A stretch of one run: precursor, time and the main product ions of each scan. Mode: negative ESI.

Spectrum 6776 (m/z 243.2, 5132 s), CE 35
102.7   32, 114.1   33, 114.9   47, 145.1   64, 166.8   54,
179.4   44, 181.2   233, 185.0   33, 197.1   427, 199.0   443,
206.9   97, 211.3   43, 215.0   54, 223.0   39, 224.6   141,
225.2   999, 226.0   258, 227.2   328

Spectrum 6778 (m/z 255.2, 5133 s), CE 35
96.9   47, 154.9   47, 171.1   56, 195.1   30, 197.0   52,
211.2   999, 216.8   69, 226.1   32, 227.0   42, 237.2   989,
238.1   42, 239.3   42

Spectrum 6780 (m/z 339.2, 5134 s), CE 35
183.0   110, 295.3   32, 321.3   999, 322.0   45, 323.3   135

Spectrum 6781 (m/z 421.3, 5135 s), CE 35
247.1   41, 294.6   103, 308.0   79, 321.3   77, 325.2   332,
339.3   312, 341.4   73, 357.3   503, 375.0   172, 376.7   32,
377.3   39, 381.1   45, 385.2   167, 386.2   85, 400.9   40,
402.8   134, 403.5   999, 415.4   49

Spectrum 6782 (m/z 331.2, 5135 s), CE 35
197.1   31, 235.1   75, 241.1   39, 251.3   89, 253.4   90,
261.2   79, 268.3   260, 269.5   92, 273.1   70, 285.1   35,
287.0   35, 295.3   85, 312.1   34, 313.4   999

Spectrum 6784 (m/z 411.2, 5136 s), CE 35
241.4   137, 263.1   188, 295.2   232, 323.2   225, 339.2   999,
343.3   115, 347.4   117, 349.3   193, 353.5   119, 357.3   468,
365.6   95, 366.6   187, 367.3   397, 375.2   128, 392.5   242,
393.4   931, 395.1   374, 396.7   109

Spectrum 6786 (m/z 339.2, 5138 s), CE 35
183.0   122, 184.0   37, 295.3   51, 321.3   999, 323.3   223

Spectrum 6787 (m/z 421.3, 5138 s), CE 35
153.0   36, 263.4   54, 321.4   59, 323.2   50, 325.5   157,
339.4   102, 341.3   42, 357.4   473, 375.4   86, 379.0   43,
385.4   200, 386.5   83, 389.5   31, 394.3   57, 401.2   58,
403.4   999, 405.4   136, 406.2   38

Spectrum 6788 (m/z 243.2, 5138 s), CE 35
83.0   69, 92.7   60, 98.9   75, 139.1   117, 155.2   118,
163.0   86, 165.3   71, 166.9   64, 181.1   214, 183.1   574,
197.2   575, 199.2   413, 207.2   219, 215.2   126, 223.1   137,
225.1   953, 225.9   999, 227.2   460

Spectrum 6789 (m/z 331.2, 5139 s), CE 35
215.2   39, 237.2   40, 251.1   64, 255.2   52, 268.3   154,
285.0   50, 287.4   96, 312.3   33, 313.3   999

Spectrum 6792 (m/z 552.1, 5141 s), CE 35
201.7   74, 203.9   85, 219.9   193, 221.9   694, 434.5   78,
454.2   246, 455.4   474, 456.4   999, 460.2   91, 480.4   75,
505.4   90, 506.1   127, 507.3   219, 508.6   80, 514.3   157,
515.3   85, 516.4   292, 534.1   72

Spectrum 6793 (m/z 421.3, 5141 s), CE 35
134.9   53, 275.3   54, 313.2   55, 325.3   331, 326.3   55,
339.2   154, 341.0   78, 343.5   59, 351.2   106, 354.2   77,
357.4   822, 375.0   146, 376.9   173, 378.9   53, 385.2   237,
386.2   87, 403.3   999, 404.6   117

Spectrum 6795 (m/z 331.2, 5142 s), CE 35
251.3   42, 253.3   74, 268.2   117, 271.0   114, 273.2   51,
287.2   83, 295.2   137, 303.0   31, 311.1   44, 313.3   999

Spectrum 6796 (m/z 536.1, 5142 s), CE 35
258.1   59, 279.8   66, 357.1   35, 372.3   43, 400.1   36,
446.2   41, 451.4   50, 463.3   51, 478.0   46, 490.6   89,
492.5   38, 498.2   249, 500.0   999, 500.7   46, 508.1   49,
517.3   78, 518.3   49, 519.2   36

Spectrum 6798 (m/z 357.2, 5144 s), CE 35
171.1   34, 201.1   34, 271.2   30, 285.3   59, 297.3   38,
299.3   32, 323.2   105, 339.3   999, 341.3   132

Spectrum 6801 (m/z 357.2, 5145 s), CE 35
341.3   999, 343.2   85

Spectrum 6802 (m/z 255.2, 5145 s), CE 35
97.2   44, 155.1   31, 171.3   68, 183.1   93, 191.2   34,
197.0   50, 211.2   814, 227.3   98, 235.2   35, 237.2   999,
238.2   32, 239.0   55

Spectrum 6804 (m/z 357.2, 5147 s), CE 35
215.1   40, 255.4   31, 285.2   63, 299.2   31, 321.2   30,
323.3   103, 325.4   32, 339.3   999, 341.3   225

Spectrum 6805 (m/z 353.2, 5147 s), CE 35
258.7   40, 259.3   183, 283.2   38, 309.4   51, 317.2   38,
335.3   999, 336.5   46, 337.3   209

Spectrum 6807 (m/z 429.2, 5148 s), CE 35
255.1   130, 325.6   140, 327.5   98, 339.4   313, 341.2   276,
346.3   92, 355.4   94, 357.2   171, 377.2   101, 383.3   315,
384.1   127, 385.1   148, 386.0   282, 391.1   107, 394.4   215,
411.1   999, 412.1   74, 413.2   113

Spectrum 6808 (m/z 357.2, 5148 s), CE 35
341.3   999, 343.2   78

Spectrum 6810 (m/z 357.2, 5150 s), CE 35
215.1   38, 243.2   40, 285.3   36, 297.2   45, 313.1   45,
323.3   109, 339.3   999, 341.3   88

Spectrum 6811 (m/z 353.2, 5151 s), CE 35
183.1   32, 259.2   154, 309.3   41, 317.2   61, 333.7   35,
335.3   999, 336.2   42, 337.3   259

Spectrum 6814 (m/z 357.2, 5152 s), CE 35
325.4   38, 341.3   999, 343.2   60

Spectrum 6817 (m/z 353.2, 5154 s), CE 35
259.3   193, 283.2   45, 309.2   33, 334.6   63, 335.3   999,
337.3   209

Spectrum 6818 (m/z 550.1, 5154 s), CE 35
201.9   170, 203.0   55, 219.9   999, 243.6   91, 339.2   46,
454.3   938, 460.2   55, 462.3   92, 493.8   83, 504.2   85,
505.5   73, 512.1   292, 513.6   237, 514.3   455, 528.5   119,
531.4   60, 532.5   464, 535.2   111

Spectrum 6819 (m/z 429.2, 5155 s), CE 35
263.3   245, 315.4   147, 325.3   136, 332.2   198, 339.3   476,
341.4   690, 343.2   154, 355.1   186, 371.3   156, 382.9   203,
385.2   442, 385.9   290, 393.2   185, 410.6   999, 411.5   847,
412.4   414, 413.4   253, 414.2   151

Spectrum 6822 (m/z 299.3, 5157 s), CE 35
199.4   32, 208.9   55, 225.2   54, 227.1   88, 237.2   88,
239.2   54, 253.2   236, 254.3   73, 255.4   221, 261.9   220,
263.0   160, 264.0   364, 269.0   35, 280.6   84, 281.3   768,
282.0   179, 283.0   999, 284.1   277

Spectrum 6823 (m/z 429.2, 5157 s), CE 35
293.0   144, 305.1   143, 323.4   150, 325.3   183, 339.5   236,
341.5   999, 343.1   165, 344.1   114, 357.5   239, 366.3   94,
367.5   171, 371.0   182, 375.4   300, 383.4   299, 385.3   152,
386.0   227, 393.1   90, 411.2   998

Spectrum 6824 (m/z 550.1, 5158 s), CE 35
201.8   97, 219.8   490, 405.7   69, 414.0   52, 454.3   999,
462.3   64, 486.2   51, 489.6   71, 503.7   60, 504.4   73,
514.3   398, 519.6   57, 522.7   54, 531.5   98, 532.4   90,
533.6   57, 535.6   49, 536.7   46

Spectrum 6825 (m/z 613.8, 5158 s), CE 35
201.2   126, 313.3   114, 339.4   197, 357.0   185, 375.0   155,
436.7   110, 457.4   149, 470.2   205, 477.4   142, 497.4   113,
526.5   117, 567.1   215, 568.0   202, 569.2   392, 578.2   116,
584.4   290, 595.2   999, 596.3   724

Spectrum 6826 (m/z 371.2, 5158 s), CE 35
227.2   40, 243.2   30, 261.4   38, 277.4   67, 297.4   37,
303.2   31, 313.4   35, 325.3   39, 327.2   45, 335.2   100,
344.8   39, 353.3   999, 355.2   88

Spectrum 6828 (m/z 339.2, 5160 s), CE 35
183.0   140, 295.2   58, 321.3   999, 322.3   31, 323.4   196

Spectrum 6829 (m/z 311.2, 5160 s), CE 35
183.0   885, 184.0   239, 185.0   70, 197.1   93, 198.1   51,
199.4   36, 225.1   38, 239.5   46, 243.2   98, 247.4   38,
249.3   477, 267.3   210, 268.7   47, 275.2   53, 293.2   999,
293.9   51, 295.3   36, 311.3   86

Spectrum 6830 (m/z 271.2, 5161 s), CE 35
163.1   35, 171.2   31, 197.3   34, 200.9   39, 203.1   34,
205.0   71, 211.1   67, 215.1   34, 225.2   433, 227.1   436,
235.1   118, 251.1   48, 253.1   999, 255.2   134

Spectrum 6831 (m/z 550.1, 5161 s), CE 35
179.3   59, 201.8   227, 208.9   77, 219.8   999, 324.1   55,
400.1   40, 427.1   54, 436.0   124, 454.2   802, 475.0   64,
493.5   50, 495.7   68, 503.8   162, 506.7   52, 512.4   47,
514.2   898, 532.1   337, 532.9   44

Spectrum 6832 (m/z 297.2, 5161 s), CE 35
183.1   256, 184.0   31, 223.3   49, 233.3   57, 239.7   43,
251.1   52, 253.3   999, 254.3   30, 260.0   47, 261.8   283,
279.3   471, 281.2   65, 282.0   46

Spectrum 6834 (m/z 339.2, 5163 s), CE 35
183.1   136, 184.0   36, 295.3   64, 321.3   999, 321.9   61,
323.2   221

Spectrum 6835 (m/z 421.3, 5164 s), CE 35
152.9   74, 154.8   156, 199.3   49, 213.3   94, 281.5   98,
319.2   58, 321.2   121, 325.2   382, 339.3   570, 357.3   455,
375.2   328, 377.0   466, 383.1   100, 385.2   119, 386.0   72,
402.5   88, 403.3   999, 415.2   69

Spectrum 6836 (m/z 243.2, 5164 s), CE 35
93.1   75, 168.8   44, 174.8   71, 181.1   101, 182.0   46,
183.0   57, 197.3   340, 197.9   36, 199.0   109, 201.2   31,
207.2   39, 215.4   49, 222.9   64, 225.2   999, 225.8   164,
227.1   240

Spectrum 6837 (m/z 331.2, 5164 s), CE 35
251.3   94, 253.3   38, 261.1   33, 268.1   319, 285.4   115,
287.2   44, 287.9   33, 289.3   52, 313.3   999

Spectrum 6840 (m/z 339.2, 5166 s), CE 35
183.0   189, 183.9   32, 275.3   46, 295.2   65, 321.3   999,
323.3   242

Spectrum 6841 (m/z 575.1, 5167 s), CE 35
225.0   174, 234.2   97, 271.2   125, 283.2   70, 299.0   999,
333.3   63, 389.4   157, 447.1   328, 478.3   92, 479.1   98,
483.3   132, 499.4   67, 517.7   103, 519.7   157, 529.2   152,
538.8   73, 556.3   246, 557.1   98

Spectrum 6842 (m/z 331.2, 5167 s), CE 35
201.1   32, 251.4   125, 261.9   65, 268.1   105, 269.2   99,
275.0   39, 285.1   79, 295.3   60, 313.2   999

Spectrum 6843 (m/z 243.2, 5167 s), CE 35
92.9   98, 135.1   52, 167.0   99, 170.2   56, 181.1   519,
183.2   128, 185.1   83, 197.2   438, 199.2   398, 205.0   80,
207.0   282, 213.1   102, 223.6   113, 225.1   999, 226.1   229,
227.1   695, 228.0   64, 228.8   163

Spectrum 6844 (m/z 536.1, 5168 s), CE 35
258.0   113, 277.2   115, 286.9   146, 292.8   93, 356.4   119,
368.1   163, 392.2   103, 467.3   130, 475.0   99, 475.6   108,
477.7   133, 478.4   95, 482.2   108, 489.9   210, 498.1   427,
499.2   120, 500.2   999, 517.5   416

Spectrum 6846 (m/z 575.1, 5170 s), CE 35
223.0   60, 225.1   181, 239.2   62, 299.2   999, 323.1   71,
338.9   79, 373.0   243, 446.7   71, 473.0   69, 487.4   50,
503.3   74, 506.4   96, 520.7   326, 528.7   83, 530.8   109,
546.8   77, 556.5   123, 557.4   378

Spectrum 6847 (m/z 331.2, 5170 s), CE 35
245.2   35, 251.4   49, 253.3   41, 261.3   50, 267.4   94,
269.4   39, 287.0   48, 295.2   175, 312.7   34, 313.4   999

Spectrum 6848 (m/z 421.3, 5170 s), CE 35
153.0   65, 273.2   53, 285.2   76, 321.5   80, 325.3   310,
337.5   82, 339.3   399, 341.4   129, 350.5   73, 357.3   583,
375.2   411, 376.4   82, 377.6   190, 385.1   59, 386.1   126,
402.2   58, 403.4   999, 419.2   105

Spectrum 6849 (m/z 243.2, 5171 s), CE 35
92.9   241, 125.2   76, 137.1   35, 141.2   31, 145.0   102,
175.0   98, 181.1   311, 197.2   439, 199.1   336, 202.8   63,
205.0   41, 207.2   78, 225.1   999, 225.9   318, 227.2   428,
228.7   151

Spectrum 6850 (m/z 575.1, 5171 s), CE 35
225.9   196, 299.1   747, 300.2   999, 357.0   171, 390.2   159,
447.5   599, 467.5   197, 482.3   162, 501.3   239, 519.8   236,
520.4   206, 521.6   250, 530.0   664, 531.6   204, 539.1   171,
540.1   333, 557.3   590, 558.4   448

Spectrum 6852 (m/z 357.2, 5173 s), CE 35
271.2   48, 285.2   47, 299.3   56, 313.3   44, 315.3   50,
323.2   115, 339.2   999, 341.2   165

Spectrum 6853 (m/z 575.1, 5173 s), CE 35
223.5   123, 243.9   90, 253.3   92, 289.3   124, 299.1   999,
373.1   556, 446.7   90, 501.3   270, 505.9   78, 519.3   173,
520.5   201, 529.2   93, 530.1   126, 539.3   261, 541.3   88,
554.9   139, 556.5   451, 558.0   114

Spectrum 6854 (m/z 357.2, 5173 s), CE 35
341.4   999, 342.3   37, 343.3   77

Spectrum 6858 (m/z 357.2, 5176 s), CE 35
185.1   32, 215.3   40, 243.3   33, 285.3   45, 299.2   35,
323.4   84, 339.3   999, 341.3   163

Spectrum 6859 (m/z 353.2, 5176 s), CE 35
183.1   59, 259.3   191, 283.3   49, 295.2   30, 309.3   53,
317.1   47, 318.1   52, 335.2   999, 337.4   231

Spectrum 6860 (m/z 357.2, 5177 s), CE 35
341.3   999, 343.0   105, 344.0   45

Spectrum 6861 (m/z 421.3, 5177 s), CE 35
171.2   74, 249.2   71, 321.4   281, 325.1   228, 339.3   316,
357.2   825, 358.9   140, 361.3   63, 371.9   207, 375.2   280,
376.8   97, 377.6   79, 384.6   148, 386.2   103, 402.2   133,
403.2   999, 405.1   94, 413.0   80

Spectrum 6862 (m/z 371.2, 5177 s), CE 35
148.9   51, 235.1   48, 259.2   30, 277.3   33, 325.2   41,
327.2   101, 335.2   91, 339.1   31, 343.4   51, 353.2   999,
355.3   204, 371.1   32

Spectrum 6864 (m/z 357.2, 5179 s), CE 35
243.2   37, 257.2   39, 285.2   40, 297.4   30, 299.3   46,
313.3   46, 315.1   32, 321.2   38, 323.3   107, 338.8   65,
339.4   999, 341.2   159

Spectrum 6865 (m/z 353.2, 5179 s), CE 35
259.2   140, 291.1   34, 335.2   999, 337.3   145

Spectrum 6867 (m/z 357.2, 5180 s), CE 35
325.0   33, 340.6   121, 341.3   999, 342.6   31, 343.2   107

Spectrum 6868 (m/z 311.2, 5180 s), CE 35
140.9   32, 183.0   792, 184.1   171, 197.1   87, 239.1   50,
243.3   94, 247.3   75, 248.7   67, 249.4   466, 255.2   31,
265.3   122, 267.3   210, 293.3   999, 311.2   112

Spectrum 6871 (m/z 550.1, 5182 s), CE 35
201.8   228, 219.9   999, 454.3   824, 470.2   42, 474.5   33,
482.3   41, 503.2   72, 504.1   100, 505.5   121, 508.0   53,
509.4   38, 512.3   91, 514.2   584, 531.6   99, 532.4   180,
533.4   52, 535.2   37, 536.4   36

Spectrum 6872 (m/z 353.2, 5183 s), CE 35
259.3   185, 317.1   54, 335.3   999, 337.3   128

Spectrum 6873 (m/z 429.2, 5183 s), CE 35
175.8   227, 259.5   189, 317.4   235, 323.1   317, 339.2   926,
341.3   979, 383.1   530, 383.9   170, 385.1   999, 386.1   747,
389.2   174, 394.0   595, 410.6   273, 411.4   881, 412.1   816,
413.1   339, 415.2   320, 428.9   191

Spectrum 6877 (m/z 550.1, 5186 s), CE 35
199.9   40, 201.8   143, 219.9   515, 436.4   38, 454.3   999,
504.8   31, 506.3   50, 514.2   316, 531.2   47, 532.2   128

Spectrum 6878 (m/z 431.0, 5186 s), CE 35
169.0   732, 201.1   194, 205.4   199, 231.1   210, 281.0   626,
282.0   142, 331.5   144, 342.0   280, 368.7   155, 384.5   207,
385.2   122, 387.2   439, 393.2   142, 394.3   200, 410.9   246,
412.4   170, 413.2   999, 415.6   115

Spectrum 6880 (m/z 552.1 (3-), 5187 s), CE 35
166.9   35, 201.7   33, 203.9   120, 219.9   160, 220.9   56,
221.8   606, 238.0   36, 434.2   33, 455.1   207, 456.2   999,
462.3   56, 506.4   65, 507.3   67, 514.3   153, 515.3   58,
516.2   275, 533.3   62, 533.9   56

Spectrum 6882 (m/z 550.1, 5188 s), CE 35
201.9   112, 218.4   35, 219.9   625, 452.3   35, 453.7   84,
454.3   999, 506.3   60, 514.3   356, 531.5   31, 532.3   77,
541.4   37

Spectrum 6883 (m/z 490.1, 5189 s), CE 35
454.1   999

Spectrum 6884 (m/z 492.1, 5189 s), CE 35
454.2   457, 455.2   62, 456.2   999

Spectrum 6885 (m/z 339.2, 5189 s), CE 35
183.0   189, 295.2   49, 303.2   34, 321.2   999, 322.0   30,
323.4   292

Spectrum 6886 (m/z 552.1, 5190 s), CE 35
201.7   143, 203.8   243, 220.0   380, 220.9   152, 221.9   815,
408.0   90, 431.5   55, 444.0   63, 454.2   81, 455.7   935,
456.3   999, 484.2   84, 506.4   75, 514.4   217, 515.3   215,
516.2   497, 533.7   158, 534.5   131

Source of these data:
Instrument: LTQ-FT (Thermo Fisher Scientific)
Sample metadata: blank or medium control
Study: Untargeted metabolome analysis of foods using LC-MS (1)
